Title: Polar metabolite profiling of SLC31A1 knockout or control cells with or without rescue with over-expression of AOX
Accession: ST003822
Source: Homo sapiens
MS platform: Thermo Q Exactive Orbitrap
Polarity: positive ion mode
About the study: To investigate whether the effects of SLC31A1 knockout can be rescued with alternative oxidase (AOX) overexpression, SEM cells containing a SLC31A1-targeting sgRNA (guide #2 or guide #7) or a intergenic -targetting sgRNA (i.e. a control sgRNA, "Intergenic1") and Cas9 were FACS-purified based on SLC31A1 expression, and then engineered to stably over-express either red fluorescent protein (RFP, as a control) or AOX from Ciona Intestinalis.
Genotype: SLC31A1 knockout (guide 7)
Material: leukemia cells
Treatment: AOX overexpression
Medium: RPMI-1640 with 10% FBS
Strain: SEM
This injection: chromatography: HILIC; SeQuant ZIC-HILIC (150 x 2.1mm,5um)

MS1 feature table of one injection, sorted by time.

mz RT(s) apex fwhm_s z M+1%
449.969 285 2.9e4 18 - -
118.065 286 6.6e4 38 - -
158.090 286 5.6e4 21 - -
185.056 286 3.6e4 21 - -
121.069 286 3.3e4 34 - -
144.175 286 2.8e4 16 - -
294.227 286 2.7e4 32 - -
174.112 286 2.4e4 13 - -
193.134 286 2.4e4 27 - -
396.978 288 7.5e4 43 - -
240.087 288 6.0e4 53 - -
185.084 288 5.3e4 61 - -
125.066 288 3.1e4 15 - -
136.039 288 2.9e4 19 - -
128.107 288 2.9e4 10 - -
843.939 288 2.5e4 21 - -
169.134 288 2.3e4 12 - -
221.121 289 1.8e5 81 - -
187.079 289 3.6e4 35 - -
300.201 289 3.5e4 22 - -
198.185 289 3.3e4 28 - -
167.107 289 3.1e4 16 - -
261.087 289 2.4e4 15 - -
337.030 291 2.8e5 78 - -
90.108 291 2.0e5 59 - -
89.995 291 1.9e5 10 - -
545.037 291 1.3e5 68 - -
413.782 291 8.3e4 56 - -
103.500 291 7.1e4 83 - -
273.119 291 7.0e4 22 - -
295.139 291 3.8e4 19 - -
90.219 291 3.7e4 49 - -
157.170 291 2.9e4 16 - -
274.274 291 2.7e4 12 - -
319.019 292 8.7e4 72 - -
414.223 292 7.2e4 52 - -
196.126 292 3.8e4 27 - -
240.142 292 2.7e4 18 - -
303.118 292 2.7e4 16 - -
114.055 294 3.0e4 21 - -
